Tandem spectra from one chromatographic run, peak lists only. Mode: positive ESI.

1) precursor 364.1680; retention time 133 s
intense [>25%]: m/z 214.144
moderate [5-25%]: m/z 346.186,232.155,132.066,215.147
faint [<5%]: m/z 196.132

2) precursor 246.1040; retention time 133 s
intense [>25%]: m/z 112.117,146.048,112.110,128.037,164.059,83.086,117.018,89.022,147.047,168.110
moderate [5-25%]: m/z 110.029,228.160,164.049,99.047,202.150,115.039,128.064,128.028,117.109,73.028,101.063,146.087,120.086,143.078,146.080,133.063,201.133,113.127

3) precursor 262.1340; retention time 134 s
intense [>25%]: m/z 112.112,244.155
moderate [5-25%]: m/z 96.047,226.144,144.069,144.062,245.156,113.117
faint [<5%]: m/z 127.042,97.032,97.025,162.075,83.086,115.038,144.075,126.061,145.055,83.082

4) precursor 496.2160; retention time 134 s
intense [>25%]: m/z 214.144,478.227,232.157
moderate [5-25%]: m/z 346.190,215.155,299.700,479.219,232.144,297.095,364.194,479.244,234.149,215.142
faint [<5%]: m/z 282.078,61.031,168.103,173.142,393.155,115.045,71.015,197.161,85.031,462.141,172.135,480.227,496.209,143.082,238.158

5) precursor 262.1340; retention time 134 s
intense [>25%]: m/z 112.113,244.156
moderate [5-25%]: m/z 83.085,144.073,113.116,96.045,144.065
faint [<5%]: m/z 226.149,162.075,162.082,98.061,135.090,70.032,145.074,126.053,109.033,127.040,115.036,148.042,151.125

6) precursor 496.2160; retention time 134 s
intense [>25%]: m/z 214.143,232.157,478.240,478.222
moderate [5-25%]: m/z 364.201,479.231,346.192,215.149,328.172,282.066,319.089,115.041,240.119
faint [<5%]: m/z 260.087,346.207,178.121,246.096,378.026,115.046,132.066,246.105,380.180,154.111,384.071,275.974,267.145,300.081,157.048

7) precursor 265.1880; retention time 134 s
intense [>25%]: m/z 166.123
moderate [5-25%]: m/z 248.116,167.043,212.131,248.095,248.144,167.123,81.075,230.096,158.061,95.094
faint [<5%]: m/z 135.033,112.111,93.072,85.032,104.072,182.973,183.076,146.071,160.124,223.137,95.087,155.088,261.115,167.116,221.049,133.084,205.119

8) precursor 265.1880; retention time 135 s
intense [>25%]: m/z 166.124
moderate [5-25%]: m/z 248.116,248.100,248.143,95.089,188.091,165.074,163.094,123.075,194.122
faint [<5%]: m/z 204.146,152.993,81.072,191.081,109.076,146.083,114.058,130.092,164.076,95.083,122.023,149.116,138.133,146.060,222.180,208.079,93.075,148.071

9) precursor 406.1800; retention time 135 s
intense [>25%]: m/z 244.155,244.164
moderate [5-25%]: m/z 144.066,226.143,245.158,162.083
faint [<5%]: m/z 112.113,162.071,85.032,142.130,245.167,166.126,97.024,84.044,178.135

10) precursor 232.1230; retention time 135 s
intense [>25%]: m/z 214.144,132.066,150.102,85.032
moderate [5-25%]: m/z 83.087,133.082,214.157,109.070,114.063,121.096,218.028,90.059,110.987,115.047,114.058,190.061,83.048,107.049,72.049,133.032,100.115,186.058,131.051,144.047,101.045,127.069,131.072,77.039

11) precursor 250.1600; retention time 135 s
intense [>25%]: m/z 150.105,232.186
moderate [5-25%]: m/z 124.042,168.036,151.107,152.069,133.073,122.021,96.040,133.080,96.083,122.097,149.116,112.113,105.042,150.022,158.099,168.028,123.056,120.081,149.028,147.043,124.050,123.094,169.032,70.029,96.975,193.109

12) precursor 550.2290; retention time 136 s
intense [>25%]: m/z 244.158,178.124,226.141,112.112
moderate [5-25%]: m/z 370.192,245.164,227.154,208.134,226.154,357.142,406.204,302.059,532.246,302.091,360.117,371.118,179.060,407.231,389.102,144.063,190.116,356.131,210.140,312.082,69.050,145.048,325.336,391.095

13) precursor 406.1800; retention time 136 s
intense [>25%]: m/z 244.155
moderate [5-25%]: m/z 144.067,226.145,162.079,245.163,389.194,388.212,253.183,235.062,286.170
faint [<5%]: m/z 172.127,142.127,223.107,128.072,262.184,172.099,223.152,227.144,139.078,178.120,304.181,278.017,323.192,97.034,278.097,113.023,287.149,297.059

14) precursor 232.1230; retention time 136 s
intense [>25%]: m/z 214.147,132.065,114.055,150.110
moderate [5-25%]: m/z 150.103,85.030,114.061,72.045,164.112,191.070,90.057,106.073,101.084,214.160,123.047,86.059,83.084,147.070,134.102,172.125,150.049,146.063,100.075,110.973,192.139,197.986,204.092,111.042

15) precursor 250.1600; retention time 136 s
intense [>25%]: m/z 150.106,232.181,133.077,168.030
moderate [5-25%]: m/z 150.114,123.089,95.054,119.058,96.048,91.060,179.883,119.021,132.074,206.118,151.081,188.087,114.058,77.043,124.045,135.091,148.051,148.119,152.069,121.100,121.073,150.019,152.033,154.025

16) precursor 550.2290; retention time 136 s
intense [>25%]: m/z 244.154,226.142,226.157,208.134,178.123
moderate [5-25%]: m/z 370.189,178.140,371.182,306.141,228.162,439.168,209.168,460.114,532.231,208.123,391.141,388.198,84.083,156.087,238.146,352.155,281.152,269.061,532.168,388.216,112.114,489.113,108.082

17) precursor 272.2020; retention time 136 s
intense [>25%]: m/z 114.092,128.148,128.141
moderate [5-25%]: m/z 114.100,142.125,210.152,227.174,69.071,112.109
faint [<5%]: m/z 194.161,131.114,129.147,228.179,213.120,115.099,207.121,123.091,115.080,154.096,167.027,229.097,144.106,142.132,125.123,114.120,145.171,162.924,142.114

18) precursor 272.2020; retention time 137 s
intense [>25%]: m/z 114.091,128.145,114.100
moderate [5-25%]: m/z 142.122,115.097,112.114,107.049,131.114,156.092,100.075,119.054,131.122,123.085,128.075
faint [<5%]: m/z 210.150,152.077,227.190,228.182,154.068,136.051,177.100,87.092,123.010,191.059,123.063,128.109,114.056,192.141

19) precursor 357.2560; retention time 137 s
intense [>25%]: m/z 114.093,227.176,244.210,213.201,340.262,209.168,100.113,196.172,339.275,322.247,213.191
moderate [5-25%]: m/z 131.119,244.197,224.120,209.158,341.270,230.229,339.284,230.220,96.082,115.099,240.108,112.114,196.149,321.097,72.080,341.260,134.096

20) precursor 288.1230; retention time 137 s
intense [>25%]: m/z 127.040,112.117
moderate [5-25%]: m/z 127.048,143.044,146.047,144.085,271.125,144.077,100.046,189.054,271.146,98.100,147.103,128.056,121.062
faint [<5%]: m/z 97.031,170.074,190.059,114.095,128.079,86.060,128.029,207.089,69.075,126.130,140.080,170.052,144.103

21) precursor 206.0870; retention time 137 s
intense [>25%]: m/z 124.040,160.114,120.082,105.068
moderate [5-25%]: m/z 103.052,188.111,93.070,163.054,70.009,108.081,108.045,78.038,125.078,146.090,119.066,131.075,149.083,111.064,146.040,78.034,106.066,105.073,91.055,133.054,96.068,80.035,179.148,120.089

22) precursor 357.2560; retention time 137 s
intense [>25%]: m/z 227.176,114.091,340.263,244.202,322.249,209.163
moderate [5-25%]: m/z 230.224,131.119,213.192,244.213,213.203,209.175,341.260,131.128,196.169,115.098,100.112,209.134,340.298,96.085,155.096,340.147,136.077,241.089,100.075,246.194,226.198,245.217

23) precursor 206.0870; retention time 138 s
intense [>25%]: m/z 124.040,103.054,120.081,125.071,124.048,146.075
moderate [5-25%]: m/z 147.100,148.075,130.068,80.051,130.904,90.046,109.039,105.065,145.085,150.104,106.064,160.101,91.059,148.111,98.060,106.038,110.065,96.068,107.062,131.056,133.079,134.030

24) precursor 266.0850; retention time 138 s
intense [>25%]: m/z 248.105,230.105,166.129
moderate [5-25%]: m/z 146.076,134.069,81.070,152.042,151.121,111.044,167.123,176.078,120.087,166.117,96.050,249.112,120.035,58.066,167.008,221.094,134.074,85.030,103.056,207.131,219.150,102.063,127.985,169.141,164.142

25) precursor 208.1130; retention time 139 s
intense [>25%]: m/z 109.040,84.961,163.125
moderate [5-25%]: m/z 108.087,108.051,178.085,81.044,162.093,122.029,150.089,132.083,82.067,193.087,193.112,163.089,135.092,120.949,134.100,162.125,106.069,191.091,82.026,135.044
faint [<5%]: m/z 108.047,82.037,111.050,136.008,146.101

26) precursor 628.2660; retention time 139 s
intense [>25%]: m/z 610.273,611.275,232.156,214.151
moderate [5-25%]: m/z 214.139,229.073,598.225
faint [<5%]: m/z 498.123,115.037,288.113,92.006,468.133,541.107,364.194,270.148,246.118,506.179,365.191

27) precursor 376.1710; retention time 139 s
intense [>25%]: m/z 244.158,226.145
moderate [5-25%]: m/z 181.077,129.077,144.069,245.155,149.065,227.139,144.075,245.129,286.098,221.142,97.027,162.074
faint [<5%]: m/z 162.080,172.135,240.075,127.044,336.986,130.051,126.071,187.086,163.085,206.087,212.123,214.003,97.038,108.082

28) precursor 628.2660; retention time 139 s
intense [>25%]: m/z 610.271,214.147,232.159,611.281
moderate [5-25%]: m/z 611.265,346.186,115.044,275.175
faint [<5%]: m/z 496.255,133.055,215.146,365.204,620.224,229.073,97.028,169.082,233.162,610.231,162.087,211.054,467.141,401.004

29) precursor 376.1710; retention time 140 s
intense [>25%]: m/z 244.156,226.149
moderate [5-25%]: m/z 156.086,145.052,227.148,317.204,359.238,111.091,245.158,264.159,172.135,144.066,115.039,228.157,162.072,99.047,310.101,260.094,114.093,290.157
faint [<5%]: m/z 177.105,134.096,227.973,253.080,97.032,157.016,287.192,245.149

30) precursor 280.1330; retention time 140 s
intense [>25%]: m/z 202.049,201.045
moderate [5-25%]: m/z 131.090,136.076,100.998,148.065,147.073,139.051,151.128,117.010,120.049,190.048,244.124,109.019,114.063,133.060,172.069,192.139,154.951,181.978,201.058,95.060,182.162,65.038,177.018,280.130,219.177,134.088

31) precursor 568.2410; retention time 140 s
intense [>25%]: m/z 244.161,550.250,244.152
moderate [5-25%]: m/z 178.122,226.142,245.155,551.250,262.169,551.276,552.280
faint [<5%]: m/z 178.134,126.060,145.047,408.969,439.174,523.276,460.217,522.232,248.154,410.075,422.098,407.173,398.134,224.082,470.100,258.088,263.175,338.121

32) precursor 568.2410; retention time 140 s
intense [>25%]: m/z 244.157,550.246,262.168
moderate [5-25%]: m/z 388.201,208.143,226.144,178.119,250.079,245.158,262.155,388.081,551.238,242.137,279.096,551.257,208.134,228.162,266.089,263.158
faint [<5%]: m/z 173.099,371.188,552.216,181.781,495.232,236.066,241.155,468.197,524.107

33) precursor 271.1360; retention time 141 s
intense [>25%]: m/z 153.067,141.069,153.076,111.053,223.152,123.015
moderate [5-25%]: m/z 167.002,170.999,81.047,107.060,123.061,193.132,96.090,154.060,167.011,143.085,83.092,142.133,228.102,128.075,144.966,159.156,171.079,111.045,211.133,114.086,125.067,142.066

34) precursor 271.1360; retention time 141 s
intense [>25%]: m/z 153.067,111.056,167.003,114.090
moderate [5-25%]: m/z 81.047,112.118,193.139,141.067,123.062,159.149,235.152,95.060,111.084,123.013,227.147,111.062,189.083,193.131,237.176,163.122,112.111,141.074,158.102,114.096,130.070,143.972,111.046,108.057

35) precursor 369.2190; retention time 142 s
intense [>25%]: m/z 297.182,297.192
moderate [5-25%]: m/z 245.015,298.181,181.112,192.982,312.196,112.118,177.111,193.176,351.092,211.114,271.092,110.104,209.165,271.173,242.118,352.255,112.110,58.998,140.113,297.206,127.120,242.142,222.090,256.162,133.067,213.127

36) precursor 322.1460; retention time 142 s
intense [>25%]: m/z 139.051
moderate [5-25%]: m/z 121.040,179.085,112.115,176.040,277.110,322.142,220.087,179.068,140.142,135.042,140.055,81.068,167.093,176.031,251.132,96.079,195.037,238.165,152.114,211.077,122.047,158.068,223.161,269.060,304.189,162.059,294.153

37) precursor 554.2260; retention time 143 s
intense [>25%]: m/z 536.239,214.151,214.142,232.162,536.221,537.238
moderate [5-25%]: m/z 346.190,232.149,554.232,364.207,322.929,410.249,233.073,537.261,233.164,323.208,256.050,97.033,196.137,145.050,226.147,364.218,422.111,233.156,537.213,327.149,393.069,215.145

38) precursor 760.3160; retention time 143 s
intense [>25%]: m/z 760.325,742.314
moderate [5-25%]: m/z 214.144,232.153,743.339,743.314,742.353
faint [<5%]: m/z 364.200,214.156,406.198,115.048,211.057,672.207,229.068,611.256,408.089,593.053,743.258,497.274,421.320,572.439,715.097,109.029,373.155,497.232,629.275,298.121,215.148

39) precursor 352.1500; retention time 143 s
intense [>25%]: m/z 280.166,292.166,280.156,281.179,137.077
moderate [5-25%]: m/z 291.217,139.062,281.145,172.089,208.890,304.184,263.179,270.101,174.110,222.042,292.185,209.119,160.045,191.086,281.169,293.170,246.185,264.978,105.078,250.193,243.141,188.012,194.105

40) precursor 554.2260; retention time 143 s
intense [>25%]: m/z 536.233,214.145,232.154,232.167,537.242
moderate [5-25%]: m/z 536.261,215.144,346.180,115.042,99.052,364.196,172.137,255.044,97.027,423.146,468.721,495.909
faint [<5%]: m/z 196.143,346.190,157.107,437.146,157.056,231.083,455.654,424.212,436.060,145.028,187.050

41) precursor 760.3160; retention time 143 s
intense [>25%]: m/z 760.325,742.314
moderate [5-25%]: m/z 743.350,232.159,743.307,233.164
faint [<5%]: m/z 214.138,744.296,610.292,214.151,115.040,627.728,630.713,700.304,496.120,583.120,673.270,156.077,457.220,709.867,599.208,158.998,227.823

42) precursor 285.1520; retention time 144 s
intense [>25%]: m/z 240.076,203.104,240.088,222.069
moderate [5-25%]: m/z 184.984,114.059,123.058,140.071,112.115,159.102,174.115,222.060,268.071,137.080,93.071,212.076,224.102,119.058,185.095,199.992,110.058,125.069,167.087,122.103,175.000,83.028,129.065,104.055

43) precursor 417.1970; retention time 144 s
intense [>25%]: m/z 255.168,173.094,255.184
moderate [5-25%]: m/z 256.171,358.161,226.044,128.072,399.227,207.158,248.047,153.067,227.181,247.119,318.184,109.076,219.984,240.230,244.149,175.123,124.085
faint [<5%]: m/z 245.107,374.118,223.176,240.131,141.056,91.061,293.128,327.028

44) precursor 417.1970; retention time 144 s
intense [>25%]: m/z 255.170,173.096,255.180
moderate [5-25%]: m/z 256.183,400.206,301.115,155.080,305.174,256.164,145.056,153.067,261.090
faint [<5%]: m/z 212.130,206.053,246.106,246.196,139.062,325.161,351.197,109.063,209.066,257.125,335.127,307.155,317.202,400.224,123.061,345.148

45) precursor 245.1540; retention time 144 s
intense [>25%]: m/z 100.112,228.158
moderate [5-25%]: m/z 114.094,100.075,101.117,99.046,227.150,112.112,72.051,111.047,182.149
faint [<5%]: m/z 101.063,146.086,100.080,117.056,133.104,83.090,155.083,145.071,99.065,155.071,168.140,110.025,83.049,100.049,99.053,107.094,166.096

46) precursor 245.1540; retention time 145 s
intense [>25%]: m/z 100.112
moderate [5-25%]: m/z 228.166,114.090,100.076,99.044,83.086,111.048,164.121,83.054,69.070,114.104,182.156
faint [<5%]: m/z 85.025,101.061,128.070,227.056,146.080,96.078,216.108,162.074,222.094,227.146,163.123,171.080,101.055,81.078,112.116,168.105

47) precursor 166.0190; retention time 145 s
intense [>25%]: m/z 84.960,84.967
moderate [5-25%]: m/z 77.040,121.036,122.099,65.039,91.057,75.029,121.027,120.085,103.052,120.013,121.067,106.059,115.057,123.046,108.057,136.078,70.071,78.043,79.059,103.031
faint [<5%]: m/z 124.064,107.076,152.039,107.056,137.110,92.051

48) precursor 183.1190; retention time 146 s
intense [>25%]: m/z 84.045,97.970
moderate [5-25%]: m/z 112.110,121.083,56.944,128.098,137.117,97.965,124.108,138.127,127.140,122.089,124.898,100.937,137.106,123.102,85.050,80.051,135.059,137.055,138.046,102.078,110.968,124.117,181.084
faint [<5%]: m/z 84.087,101.932,123.087

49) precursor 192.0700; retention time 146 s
intense [>25%]: m/z 175.100,118.065,146.099,94.066,96.080,117.060,117.068,146.090,119.050,132.079,120.082,91.056,97.090,110.061,105.074,79.053
moderate [5-25%]: m/z 145.085,134.101,115.058,130.065,81.075,151.055,106.063,149.025,175.109,114.090,132.089,119.075

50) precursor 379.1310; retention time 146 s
intense [>25%]: m/z 217.108,350.212,277.204
moderate [5-25%]: m/z 362.209,218.105,71.045,290.083,281.171,210.045,221.128,280.122,362.134,112.078,362.220,185.052,130.053,142.126,82.073,103.039,115.067,204.140,185.027,248.065,230.136,254.064,316.163,133.104,126.127

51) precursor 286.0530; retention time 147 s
intense [>25%]: m/z 240.078,222.067
moderate [5-25%]: m/z 213.067,241.083
faint [<5%]: m/z 223.051,241.070,223.069,194.072

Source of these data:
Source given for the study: cover crops
Study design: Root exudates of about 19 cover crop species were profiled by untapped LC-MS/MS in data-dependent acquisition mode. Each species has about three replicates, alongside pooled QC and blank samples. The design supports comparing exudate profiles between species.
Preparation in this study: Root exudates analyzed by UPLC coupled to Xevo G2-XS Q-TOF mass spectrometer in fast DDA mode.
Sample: material: root exudate
Dataset: CoverCrop RootExudates LCMS/MS DDA
Keywords: cover crops
